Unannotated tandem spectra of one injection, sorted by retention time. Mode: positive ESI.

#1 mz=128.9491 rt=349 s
57.9279 (100), 59.9245 (42), 60.9905 (27), 62.0112 (20), 67.9263 (31), 72.9998 (23), 74.0103 (17), 83.9345 (36), 98.9559 (20), 115.0527 (16)

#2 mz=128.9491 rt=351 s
57.9295 (100), 59.9197 (25), 61.0017 (13), 71.9371 (11), 72.9351 (13), 74.9321 (12), 77.0369 (11), 81.9331 (17), 83.9307 (18), 98.9559 (15)

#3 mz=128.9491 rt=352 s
55.9284 (11), 57.9295 (100), 59.9229 (68), 67.9297 (16), 71.9354 (13), 72.9351 (13), 74.9162 (27), 81.9331 (18), 83.9251 (12), 98.9580 (20)

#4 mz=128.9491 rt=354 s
57.9279 (100), 59.9245 (44), 60.9794 (28), 67.9297 (16), 72.9298 (25), 80.9377 (25), 81.9331 (21), 83.9326 (21), 86.0150 (11), 98.9621 (12)

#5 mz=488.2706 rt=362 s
79.0490 (26), 81.0685 (20), 91.0514 (21), 93.0658 (19), 97.0235 (20), 97.9671 (21), 98.9702 (42), 110.9741 (100), 124.9903 (20), 317.1772 (53)

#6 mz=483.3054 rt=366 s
77.0334 (37), 81.0648 (41), 126.9816 (50), 145.0288 (44), 155.0198 (53), 159.1254 (44), 164.9806 (35), 185.0078 (43), 243.9540 (100), 249.8115 (30)

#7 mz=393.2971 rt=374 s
81.0630 (38), 91.0534 (40), 97.9671 (27), 98.9702 (31), 110.9741 (100), 134.9542 (36), 137.0517 (34), 167.8578 (30), 224.9348 (30), 235.0721 (40)

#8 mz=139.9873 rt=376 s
57.9279 (100), 59.9245 (49), 62.0080 (37), 62.9526 (32), 67.9280 (12), 74.0103 (11), 77.0352 (10), 84.9970 (13), 113.0314 (15), 115.0548 (16)

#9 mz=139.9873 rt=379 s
57.9295 (100), 59.9213 (42), 60.9794 (11), 62.9575 (16), 67.9314 (16), 74.0103 (29), 83.9270 (10), 84.9272 (6), 101.9274 (13), 137.0325 (11)

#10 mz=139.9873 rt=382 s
56.9616 (9), 57.9295 (100), 59.9245 (61), 60.9027 (31), 61.9291 (9), 62.9543 (22), 67.9297 (10), 74.0033 (20), 77.0352 (29), 115.0505 (11)

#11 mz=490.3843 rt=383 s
67.0488 (35), 79.0490 (37), 81.0648 (96), 91.0534 (33), 93.0658 (63), 95.0822 (68), 137.0589 (88), 151.0735 (100), 165.0569 (31), 167.0661 (93)

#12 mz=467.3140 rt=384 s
77.0352 (37), 98.9702 (40), 105.0666 (100), 110.9720 (30), 185.8716 (35), 187.0367 (83), 238.9845 (31), 241.1561 (33), 242.9005 (35), 443.2861 (89)

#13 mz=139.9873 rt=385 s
57.9279 (100), 59.9229 (58), 60.9762 (7), 61.9210 (7), 62.9559 (14), 67.9314 (7), 74.0050 (8), 75.0190 (7), 80.9690 (5), 115.0527 (7)

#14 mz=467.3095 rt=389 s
91.0514 (53), 132.8988 (59), 139.0085 (44), 148.9758 (69), 155.0275 (68), 169.0981 (83), 214.0829 (45), 221.9558 (100), 238.9592 (54), 393.2728 (41)

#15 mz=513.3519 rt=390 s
79.0471 (9), 139.9921 (9), 145.0953 (12), 149.0532 (13), 187.0395 (100), 188.0398 (14), 206.0261 (12), 237.9229 (15), 509.2066 (16), 513.3520 (20)

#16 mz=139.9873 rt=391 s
57.9295 (100), 59.9229 (55), 62.0096 (6), 62.9591 (17), 67.9297 (6), 74.0121 (9), 83.9251 (11), 84.9367 (9), 102.0432 (8), 126.0449 (10)

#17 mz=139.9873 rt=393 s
56.9585 (4), 57.9264 (100), 59.9229 (71), 62.9543 (21), 67.9381 (10), 74.0050 (11), 84.9348 (8), 86.0132 (6), 89.0359 (9)

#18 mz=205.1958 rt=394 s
65.0332 (37), 77.0334 (92), 78.0352 (14), 79.0508 (30), 91.0495 (100), 103.0502 (19), 105.0666 (41), 115.0505 (15), 119.0819 (14), 189.0710 (20)

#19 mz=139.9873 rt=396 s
57.9279 (100), 59.9229 (71), 60.9218 (26), 62.0096 (25), 63.0160 (25), 73.0050 (10), 74.0121 (12), 83.9251 (22), 89.0340 (26), 115.0505 (26)

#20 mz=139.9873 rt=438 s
57.9264 (100), 58.9322 (9), 59.9229 (70), 60.9250 (25), 61.9226 (11), 62.9559 (15), 67.9330 (12), 115.0505 (16)

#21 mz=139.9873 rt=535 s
57.9279 (100), 59.9213 (79), 60.9186 (5), 61.9226 (12), 62.9543 (7), 68.9318 (5), 80.9745 (8), 89.0340 (5), 115.0461 (8)

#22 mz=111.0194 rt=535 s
55.9269 (17), 57.9279 (53), 58.9243 (17), 59.9213 (100), 61.9226 (36), 62.9153 (82), 72.9351 (12), 74.9180 (21), 75.9310 (9), 81.9312 (14)

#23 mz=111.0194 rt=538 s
55.9269 (17), 57.9295 (100), 58.9275 (16), 59.9229 (47), 63.9192 (15), 72.9333 (18), 74.9321 (12), 81.9349 (12), 83.9326 (13), 108.9998 (32)

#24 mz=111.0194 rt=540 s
55.9300 (15), 57.9264 (100), 58.9227 (12), 59.9213 (71), 61.9210 (7), 63.9208 (26), 74.0121 (9), 75.9345 (8), 81.9256 (8), 98.9559 (20)

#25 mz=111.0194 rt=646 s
55.9239 (5), 57.9232 (100), 58.9275 (19), 59.9213 (40), 61.0033 (5), 62.0096 (6), 62.9445 (6), 63.9224 (7), 77.0226 (9), 85.9202 (11)

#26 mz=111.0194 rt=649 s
57.9295 (100), 58.9259 (7), 59.9260 (58), 61.9242 (18), 74.9233 (13), 75.9292 (13), 80.0436 (14), 82.9382 (7), 84.9310 (8), 98.9580 (7)

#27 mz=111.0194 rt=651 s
57.9264 (100), 58.9227 (30), 59.9245 (34), 60.9985 (8), 61.9178 (4), 74.9286 (8), 83.9270 (7), 84.9348 (5), 98.9641 (4), 100.9465 (5)

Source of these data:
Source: Tasmannia piperita
Instrument: Xevo G2 XS Tof
Preparation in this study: Plant extract analysed by UPLC-QTOF (Xevo G2 XS) in data-dependent acquisition mode.
Material: plant extract
Method: collision energy ramp 45-60 V
Project: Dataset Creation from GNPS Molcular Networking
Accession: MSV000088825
